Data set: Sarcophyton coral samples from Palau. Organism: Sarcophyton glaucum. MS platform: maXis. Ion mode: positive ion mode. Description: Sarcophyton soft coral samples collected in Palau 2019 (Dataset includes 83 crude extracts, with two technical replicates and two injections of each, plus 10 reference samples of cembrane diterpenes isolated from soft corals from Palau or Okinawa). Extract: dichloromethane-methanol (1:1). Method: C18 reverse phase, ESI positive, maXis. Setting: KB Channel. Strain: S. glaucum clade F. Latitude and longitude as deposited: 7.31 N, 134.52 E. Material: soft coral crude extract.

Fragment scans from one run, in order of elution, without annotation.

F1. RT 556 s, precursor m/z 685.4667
685.467 100
369.196 20
429.220 10
370.198 6
625.446 4
387.206 3
430.223 3
329.205 2
626.449 2
213.111 2
297.176 2
187.091 2
169.973 2
169.081 1

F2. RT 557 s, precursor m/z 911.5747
911.575 100
659.363 8
685.469 4
851.556 4
908.783 3
510.387 3
687.480 3
104.077 2
685.614 2
660.382 2
527.303 2
445.263 1
907.782 1
184.056 1

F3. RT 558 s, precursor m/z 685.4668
685.466 100
369.196 19
429.219 10
625.445 6
370.199 5
387.211 3
430.221 2
626.444 2
329.201 2
213.108 2
297.173 1
371.204 1
303.185 1
231.118 1

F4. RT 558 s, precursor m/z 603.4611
197.077 100
329.202 99
213.110 85
297.172 75
279.161 74
195.097 69
311.190 53
169.080 41
253.142 39
231.120 29
245.137 29
223.094 28
185.077 27
255.161 27

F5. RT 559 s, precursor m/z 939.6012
939.601 100
937.582 2
879.585 2
528.297 1
685.470 1
518.485 1
416.169 1
473.292 1
519.498 1
774.547 1
472.240 1
219.156 1
880.594 1
527.295 1

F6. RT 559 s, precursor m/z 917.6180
527.297 100
415.170 89
471.233 75
581.238 42
416.170 27
472.237 26
731.419 26
563.223 25
528.301 22
637.298 18
510.390 17
619.290 16
582.240 16
693.362 15

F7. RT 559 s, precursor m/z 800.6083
800.605 100
104.078 25
184.053 17
575.430 4
132.078 4
527.298 4
798.649 3
797.630 3
471.227 3
328.316 3
798.506 3
797.517 2
178.087 2
284.802 2

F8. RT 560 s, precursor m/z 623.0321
623.032 100
540.004 82
477.985 33
558.014 29
393.963 19
455.984 17
475.990 17
413.971 11
415.967 11
541.007 11
331.944 9
351.952 7
289.931 6
457.980 4

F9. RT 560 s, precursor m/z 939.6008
939.599 100
774.552 59
937.596 31
518.489 30
775.557 23
879.584 19
880.590 12
776.551 8
687.491 7
500.481 6
407.166 6
282.958 6
881.605 5
86.065 5

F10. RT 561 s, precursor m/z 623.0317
623.032 100
540.004 87
477.985 36
558.015 28
393.963 20
475.990 19
455.982 17
415.966 13
413.971 12
331.943 10
541.006 10
351.951 7
289.930 6
457.978 6

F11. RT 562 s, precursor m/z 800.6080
800.607 100
184.053 18
104.077 16
132.076 10
797.641 4
798.535 4
797.528 3
575.426 2
175.014 2
369.253 2
284.809 2
472.363 2
345.193 2
226.933 1

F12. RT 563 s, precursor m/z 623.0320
623.032 100
540.004 82
477.985 33
558.016 26
475.990 19
393.964 17
455.982 17
413.971 11
415.966 10
541.005 9
331.943 8
351.951 7
289.931 5
457.979 5

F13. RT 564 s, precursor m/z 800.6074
800.605 100
184.053 19
104.078 15
797.520 13
798.524 9
132.076 8
797.638 4
798.639 3
446.713 3
341.197 2
185.059 2
575.422 2
86.066 2
284.805 2

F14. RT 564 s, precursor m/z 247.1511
124.061 100
148.063 36
107.031 14
125.064 12
126.066 9
83.028 8
206.119 5
146.055 5

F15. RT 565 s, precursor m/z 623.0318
623.032 100
540.004 90
477.986 35
558.015 29
393.963 21
475.990 20
455.983 17
413.970 15
415.967 14
541.005 11
331.945 11
351.952 8
457.980 6
289.931 5

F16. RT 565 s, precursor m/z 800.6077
800.607 100
797.519 28
798.521 22
104.077 16
184.052 14
519.291 10
132.076 8
226.932 4
325.204 4
629.447 3
739.571 3
798.628 3
93.037 3
184.872 3

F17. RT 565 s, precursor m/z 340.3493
340.348 100
184.873 12
135.090 10
296.315 9
338.330 8
88.044 7
116.079 5
93.040 5
121.036 5
100.046 5
102.060 5
185.870 5
97.074 4
285.212 4

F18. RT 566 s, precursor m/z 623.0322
623.032 100
540.004 82
477.985 33
558.015 28
393.964 20
475.989 19
455.983 18
415.966 13
331.944 13
413.971 12
541.007 11
351.951 7
457.980 7
289.931 6

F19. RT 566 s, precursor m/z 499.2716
499.271 100
497.392 18
284.795 4
252.861 2
184.867 2
497.273 2
109.036 2
226.933 2
158.941 2
262.247 2
253.095 2
182.036 1
224.183 1
423.233 1

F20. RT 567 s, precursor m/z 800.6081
800.606 100
184.054 20
104.077 15
797.526 8
132.076 8
798.531 6
499.272 3
797.652 3
798.620 3
325.205 3
226.931 3
133.080 2
178.088 2
446.703 2

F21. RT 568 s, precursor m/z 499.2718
499.270 100
184.869 26
181.029 23
497.393 18
162.883 13
284.798 11
109.034 8
80.915 8
226.936 8
185.870 7
121.074 7
346.783 6
497.268 5
135.054 5

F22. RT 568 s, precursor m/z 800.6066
800.608 100
104.078 17
184.053 10
132.075 7
798.531 3
797.528 3
325.209 3
797.634 3
798.637 3
545.363 2
326.201 2
184.870 2
327.227 1
528.833 1

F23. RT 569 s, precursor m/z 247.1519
124.059 100
148.062 24
165.091 10
83.029 6
149.066 4
80.917 4
118.929 4
125.063 4
137.946 4
152.037 3

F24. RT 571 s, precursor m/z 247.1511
124.059 100
148.061 58
165.092 11
125.066 8
107.032 7
108.032 6
175.075 5
245.128 5
117.033 5

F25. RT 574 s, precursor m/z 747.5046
747.506 100
497.304 15
184.054 8
491.257 7
498.309 4
313.264 2
492.261 2
745.576 1
604.537 1
499.306 1
687.472 1
314.262 1
383.354 1
97.071 1

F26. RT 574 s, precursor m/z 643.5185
500.480 100
518.491 93
262.239 75
519.494 38
280.252 36
501.484 35
520.503 19
502.491 17
263.242 14
264.251 8
95.054 7
281.254 6
245.212 6
625.508 6

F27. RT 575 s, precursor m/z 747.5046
747.505 100
497.304 17
491.257 8
184.053 7
498.312 5
313.265 3
492.268 2
709.376 2
314.271 1
499.317 1
239.222 1
123.088 1
107.937 1
185.022 1

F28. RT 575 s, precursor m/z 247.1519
124.059 100
148.063 18
107.032 10
165.094 8
83.028 5
185.111 5
193.852 5
125.062 4
189.115 4
230.876 4
173.050 4

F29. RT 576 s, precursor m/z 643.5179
500.480 100
518.491 95
262.238 71
501.484 33
519.494 32
280.251 29
520.504 19
502.497 12
263.241 12
264.254 11
281.254 5
256.251 5
339.184 5
503.494 4

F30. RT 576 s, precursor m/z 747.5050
747.507 100
184.053 44
687.476 10
491.259 10
497.305 9
353.299 8
284.803 8
745.577 6
265.236 6
689.509 6
357.299 5
711.389 5
342.762 5
383.356 5

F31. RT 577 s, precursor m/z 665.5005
147.989 100
540.473 80
665.499 76
558.485 69
622.026 36
284.803 30
538.516 28
541.475 25
261.093 23
559.487 21
129.978 20
352.309 15
542.485 14
663.473 12

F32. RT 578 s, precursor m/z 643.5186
500.481 100
518.491 88
262.239 67
519.496 36
501.483 35
280.249 29
502.494 20
520.501 19
263.242 14
264.255 10
281.255 5
503.497 5
119.058 4
97.071 4

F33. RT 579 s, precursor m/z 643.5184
500.479 100
518.491 95
262.239 65
519.493 38
501.484 33
280.251 31
520.503 27
502.491 18
264.253 16
263.242 15
281.254 8
521.507 6
256.247 5
356.189 5

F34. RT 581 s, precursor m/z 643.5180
500.477 100
518.489 86
262.239 75
501.483 47
519.492 40
280.251 38
502.493 21
520.507 20
264.254 18
263.241 15
503.500 10
281.252 8
334.298 6
95.055 5

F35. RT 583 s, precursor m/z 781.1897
781.191 100
357.065 4
355.060 4
299.051 4
283.046 3
356.063 2
432.093 2
300.060 2
373.089 2
371.091 2
430.076 2
301.048 2
225.027 2
372.096 2

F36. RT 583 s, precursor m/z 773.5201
773.519 100
184.054 59
355.061 24
299.050 16
497.311 13
359.018 11
225.023 10
356.064 8
223.047 7
371.096 7
226.936 7
341.008 6
184.868 6
281.039 5

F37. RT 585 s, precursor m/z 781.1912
781.189 100
713.508 14
284.800 10
779.507 8
714.491 7
285.003 7
158.941 7
184.051 7
137.030 7
361.270 6
378.908 5
647.434 5
147.089 5
640.552 5

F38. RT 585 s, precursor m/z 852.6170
667.605 100
668.608 62
713.493 17
669.612 14
708.465 13
709.467 11
85.067 10
852.621 8
687.480 8
849.608 8
117.042 8
184.869 7
665.585 7
850.562 7

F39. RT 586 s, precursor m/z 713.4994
713.498 100
711.539 17
369.194 17
429.219 9
710.534 7
370.199 6
284.800 5
653.477 5
349.190 3
387.204 3
577.442 3
355.186 3
430.215 3
319.174 3

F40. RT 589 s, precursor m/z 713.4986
711.541 100
713.503 64
369.193 14
284.803 14
429.220 11
184.868 7
710.513 5
333.191 5
369.334 5
319.175 4
157.079 4
359.174 4
175.093 4
710.389 4

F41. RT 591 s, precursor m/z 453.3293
187.016 100
188.018 14
453.330 12
184.869 11
205.028 4
80.914 4
79.022 3

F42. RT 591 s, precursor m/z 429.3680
165.069 100
429.368 26
163.089 19
166.073 18
191.089 16
367.180 14
205.105 12
149.073 11
167.046 10
177.068 9
427.294 9
175.091 9
427.202 7
165.030 7

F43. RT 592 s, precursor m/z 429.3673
165.068 100
429.365 22
163.088 19
177.069 19
205.105 16
427.298 15
191.088 14
367.179 14
427.206 13
90.945 9
187.094 8
201.111 8
121.077 7
149.073 7

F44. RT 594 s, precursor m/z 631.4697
631.472 100
628.471 3
327.221 3
184.867 3
629.463 3
629.520 3
158.945 2
375.244 2
345.227 2
355.062 2
629.562 2
628.557 2
325.199 2
353.221 2

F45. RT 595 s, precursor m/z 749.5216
749.520 100
497.303 17
493.278 8
325.202 6
498.309 5
428.365 4
341.197 4
383.360 3
582.449 3
475.326 3
339.186 3
284.799 3
747.562 3
437.192 2

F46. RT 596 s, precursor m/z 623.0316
623.031 100
540.004 84
477.987 30
558.015 24
455.983 20
393.963 20
475.989 17
415.966 12
413.970 12
331.943 11
541.008 10
289.931 6
457.980 6
351.950 5

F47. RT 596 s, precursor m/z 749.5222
749.520 100
497.309 9
493.272 7
184.050 7
498.298 5
313.258 4
747.563 4
746.586 3
581.443 3
123.053 2
284.800 2
383.357 2
494.280 2
286.975 2

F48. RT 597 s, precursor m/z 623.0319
623.031 100
540.004 80
477.985 30
558.015 24
475.990 17
393.964 16
455.984 16
413.972 12
331.943 10
415.968 10
541.008 10
289.930 6
351.950 5
457.979 5

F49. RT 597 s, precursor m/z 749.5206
749.519 100
497.304 16
493.273 7
498.311 4
313.264 2
239.225 2
494.280 2
746.586 1
185.022 1
323.186 1
240.226 1
184.053 1
309.232 1
342.763 1

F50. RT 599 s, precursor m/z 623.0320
623.032 100
540.004 85
477.986 30
558.016 25
393.964 18
475.990 17
455.984 14
415.967 10
413.970 10
541.006 9
331.943 7
289.931 7
351.952 6
457.979 5

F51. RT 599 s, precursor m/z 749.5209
749.521 100
497.306 14
493.267 6
498.314 4
494.281 4
581.448 2
747.545 2
161.108 2
383.355 2
746.570 2
243.068 2
688.466 2
747.499 2
579.437 2

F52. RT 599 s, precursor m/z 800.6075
800.608 100
104.078 18
184.054 14
132.075 10
797.635 5
798.648 4
226.935 3
797.586 3
437.189 3
661.449 2
105.081 2
178.085 2
185.057 2
111.089 2

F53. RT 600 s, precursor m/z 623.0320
623.032 100
540.004 86
477.986 34
558.015 28
475.990 18
393.964 18
455.984 17
413.970 11
415.967 11
541.007 11
331.943 9
351.951 8
289.930 7
457.979 6

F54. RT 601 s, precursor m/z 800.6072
800.609 100
104.077 17
184.053 17
797.630 9
132.076 7
185.058 4
97.071 3
184.869 3
798.634 3
216.910 3
544.363 3
357.198 3
352.796 3
731.547 3

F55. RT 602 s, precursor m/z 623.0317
623.032 100
540.004 82
558.016 30
477.985 29
393.964 20
475.989 17
455.984 16
413.971 12
415.966 12
331.944 9
541.008 9
457.980 7
351.952 7
289.932 6

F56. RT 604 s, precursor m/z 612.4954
612.497 100
609.670 19
609.326 12
609.431 11
310.303 8
184.866 8
610.491 8
158.941 8
355.222 8
209.065 7
610.434 6
90.945 6
325.212 6
182.878 6

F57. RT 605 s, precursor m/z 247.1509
124.060 100
148.063 19
125.063 14
107.031 8
135.943 7
164.047 5
117.955 4

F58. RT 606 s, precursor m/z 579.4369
577.440 100
579.440 93
325.204 28
323.188 13
295.179 9
107.057 5
577.358 4
133.075 4
535.395 4
282.267 4
119.058 4
109.076 3
145.079 3
324.190 3

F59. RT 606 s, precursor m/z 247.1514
124.060 100
148.060 27
165.092 12
135.946 10
107.031 8
65.999 5
176.084 5
125.064 5
203.071 5
230.875 5
83.027 4
80.913 4

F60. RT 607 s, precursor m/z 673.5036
357.232 100
613.479 78
673.504 49
614.479 35
358.235 24
339.185 11
671.484 11
355.222 8
352.311 6
355.184 6
317.237 6
615.481 6
357.191 6
671.416 5

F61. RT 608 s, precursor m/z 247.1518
124.060 100
148.062 24
165.092 11
206.120 7
230.874 5

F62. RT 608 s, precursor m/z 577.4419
577.442 100
295.175 6
323.186 4
535.399 2
296.179 2
575.404 2
325.206 2
575.465 1
575.361 1
340.184 1
300.318 1
339.188 1
536.406 1
341.198 1

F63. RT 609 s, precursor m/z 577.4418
577.442 100
295.175 9
323.187 7
575.400 2
535.396 2
296.180 2
237.130 1
536.396 1
324.188 1
575.456 1
105.041 1
325.206 1
339.189 1
107.939 1

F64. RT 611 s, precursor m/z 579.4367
579.437 100
577.441 72
323.188 41
576.498 18
577.503 12
324.188 11
321.167 5
295.170 5
327.214 4
105.043 4
325.206 4
107.058 4
577.265 4
307.146 3

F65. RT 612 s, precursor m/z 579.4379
579.438 100
577.434 5
323.186 4
576.488 2
321.177 2
324.193 1
123.013 1
325.206 1
145.077 1
577.333 1
576.431 1
295.177 1
411.189 1
282.273 1

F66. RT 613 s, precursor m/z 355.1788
355.179 100
353.190 12
109.071 8
107.057 8
353.161 8
103.047 7
115.938 6
267.131 6
319.114 5

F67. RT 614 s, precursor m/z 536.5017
262.239 100
263.241 18
280.251 16
250.238 9
281.255 5
256.250 4
282.263 3
518.490 3
264.251 3

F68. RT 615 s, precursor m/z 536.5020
262.239 100
263.243 22
280.250 18
282.264 11
250.240 8
264.250 6
94.034 4
256.250 4

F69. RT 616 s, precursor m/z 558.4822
558.482 100
307.193 44
189.109 18
184.870 17
95.018 15
159.093 15
90.945 15
149.072 15
133.074 13
171.093 13
255.191 12
121.074 11
284.802 11
301.204 11

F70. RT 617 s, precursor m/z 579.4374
579.437 100
323.188 18
577.429 10
324.191 7
325.202 7
341.193 4
282.269 3
327.218 3
205.105 3
184.871 3
326.202 3
175.093 2
158.941 2
275.147 2

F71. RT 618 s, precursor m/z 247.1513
124.060 100
148.061 30
165.090 13
83.028 12
80.916 10
149.064 10
135.942 7
163.082 6
125.065 6
232.852 6
117.934 5

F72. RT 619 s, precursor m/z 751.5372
751.536 100
497.305 15
495.297 5
749.556 5
498.304 3
313.262 3
325.210 2
469.267 2
581.447 2
223.082 1
320.133 1
314.261 1
332.246 1
384.366 1

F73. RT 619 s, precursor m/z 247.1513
124.060 100
165.092 20
148.063 16
107.032 12
189.094 7
167.970 6
188.097 6
109.042 5
230.882 5

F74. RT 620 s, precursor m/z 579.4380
579.437 100
323.188 9
577.431 2
324.193 2
325.197 1
282.270 1
327.217 1
437.187 1
300.313 1
295.142 1
321.178 1
293.123 1
431.316 1
170.076 1

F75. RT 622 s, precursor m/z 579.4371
579.437 100
323.186 9
576.432 3
577.428 2
325.205 2
282.269 1
184.867 1
324.180 1
135.089 1
237.092 1
226.936 1
121.073 1
577.353 1
327.222 1

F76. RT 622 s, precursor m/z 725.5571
725.555 100
469.310 47
470.314 10
685.437 7
686.445 5
337.264 3
381.348 2
723.491 2
361.220 2
177.069 2
594.511 2
687.432 2
495.258 2
159.977 2

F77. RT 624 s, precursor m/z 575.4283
575.427 100
463.297 23
464.301 8
573.476 8
573.437 6
351.166 5
573.531 4
339.179 4
572.501 4
572.464 3
437.182 3
181.065 3
107.937 3
563.624 3

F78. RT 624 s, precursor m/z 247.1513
124.060 100
148.062 27
135.942 19
165.093 11
163.941 7
80.913 6
126.942 6
125.056 6
232.871 5
107.030 5
116.944 5

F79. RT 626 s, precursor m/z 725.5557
725.555 100
469.310 20
470.315 12
685.439 12
686.434 5
723.568 3
593.511 3
497.339 3
663.448 3
363.179 2
594.516 2
723.462 2
665.511 2
226.936 2

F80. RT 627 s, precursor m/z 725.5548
725.557 100
469.310 40
685.445 11
470.311 11
686.435 4
593.498 2
551.313 2
226.938 1
389.251 1
722.514 1
471.320 1
723.455 1
723.565 1
709.609 1

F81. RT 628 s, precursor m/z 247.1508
124.060 100
148.061 37
135.945 10
107.031 7
136.945 6
149.070 6
117.946 6
125.068 6
189.095 5

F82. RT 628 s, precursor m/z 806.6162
806.615 100
803.592 1
804.623 1
376.309 1

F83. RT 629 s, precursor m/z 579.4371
579.437 100
323.187 78
324.191 18
577.424 16
175.089 11
231.123 8
325.200 6
95.016 6
121.078 6
133.075 5
161.074 4
119.059 4
232.127 4
145.078 4

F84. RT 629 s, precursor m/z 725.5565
725.553 100
685.439 54
469.311 36
686.448 15
470.315 8
723.487 6
390.292 6
607.392 6
177.067 5
142.059 5
722.482 5
723.383 5
351.169 5
471.316 5

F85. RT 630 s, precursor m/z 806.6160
806.616 100
496.322 1

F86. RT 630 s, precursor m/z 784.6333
276.256 100
586.554 30
277.259 21
604.565 21
587.556 18
259.228 18
328.311 17
424.373 14
294.268 13
766.620 11
588.570 10
605.572 8
767.625 7
247.227 5

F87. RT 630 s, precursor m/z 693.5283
693.530 100
411.264 4
691.469 1
412.266 1
651.003 1
690.547 1
317.164 1
330.154 1
437.221 1
439.305 1
353.220 1
152.048 1
436.283 1

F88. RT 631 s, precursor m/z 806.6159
806.615 100
803.588 1
376.309 1
626.547 1
507.313 1
158.941 1
497.336 1

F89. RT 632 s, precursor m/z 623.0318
623.031 100
540.005 80
558.014 28
477.986 27
393.965 16
475.991 16
455.984 14
415.968 12
413.971 11
331.942 10
541.009 8
457.976 5
289.932 5
351.950 5

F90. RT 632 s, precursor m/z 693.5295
693.527 100
411.271 4
438.296 4
691.539 3
691.457 3
630.545 3
690.518 3
399.199 2
158.940 2
374.298 2
559.505 2
439.294 2
315.187 2
231.057 1

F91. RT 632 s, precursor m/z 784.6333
276.256 100
277.259 31
586.554 30
604.568 30
259.230 15
424.373 14
587.560 14
605.567 12
328.310 11
781.518 9
294.263 9
437.183 7
766.612 7
782.563 6
